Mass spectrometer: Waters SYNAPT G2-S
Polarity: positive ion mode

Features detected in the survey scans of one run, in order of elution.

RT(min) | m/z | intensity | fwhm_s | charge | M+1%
1.27 | 663.4522 | 7.4e5 | 17 | 1 | 43
1.27 | 721.5047 | 3.9e5 | 14 | 1 | 44
1.27 | 701.4080 | 3.1e5 | 17 | 1 | 40
1.27 | 607.3897 | 9.2e4 | 17 | 1 | 40
1.35 | 119.0861 | 5.6e4 | 14 | - | -
1.35 | 301.2161 | 4.6e4 | 14 | 1 | 20
1.35 | 430.2431 | 3.2e4 | 22 | - | -
1.35 | 285.2210 | 2.8e4 | 14 | - | -
1.35 | 503.3335 | 1.9e4 | 22 | - | -
1.35 | 145.1016 | 1.1e4 | 14 | - | -
1.35 | 175.1486 | 1.1e4 | 14 | - | -
1.35 | 337.2731 | 9.5e3 | 17 | - | -
1.35 | 267.2103 | 9.1e3 | 17 | - | -
1.41 | 849.5045 | 2.4e5 | 12 | - | -
1.41 | 385.2731 | 1.4e5 | 17 | - | -
1.41 | 635.4123 | 1.1e5 | 21 | - | -
1.41 | 679.4381 | 1.0e5 | 21 | - | -
1.41 | 611.3541 | 8.4e4 | 21 | - | -
1.41 | 621.3958 | 8.1e4 | 21 | - | -
1.41 | 591.3854 | 7.6e4 | 21 | - | -
1.41 | 665.4219 | 6.9e4 | 21 | - | -
1.41 | 723.4641 | 5.3e4 | 21 | - | -
1.41 | 547.3589 | 3.5e4 | 21 | - | -
1.41 | 567.3282 | 3.4e4 | 26 | - | -
1.41 | 709.4488 | 2.9e4 | 21 | - | -
1.41 | 533.3435 | 2.4e4 | 35 | - | -
1.41 | 303.2315 | 1.9e4 | 35 | - | -
1.41 | 489.3188 | 9.4e3 | 21 | - | -
1.50 | 753.4742 | 3.6e4 | 25 | - | -
1.50 | 767.4908 | 2.7e4 | 25 | - | -
1.50 | 444.3829 | 2.4e4 | 12 | - | -
1.56 | 681.4928 | 1.6e5 | 17 | - | -
1.56 | 165.0485 | 5.0e4 | 17 | - | -
1.56 | 282.2787 | 1.7e4 | 21 | - | -
1.62 | 133.0766 | 1.3e5 | 21 | - | -
1.62 | 769.4651 | 8.0e4 | 16 | - | -
1.62 | 725.5174 | 6.9e4 | 12 | - | -
1.62 | 834.5011 | 6.7e4 | 21 | - | -
1.62 | 360.3618 | 3.2e4 | 16 | - | -
1.62 | 367.1939 | 2.3e4 | 21 | - | -
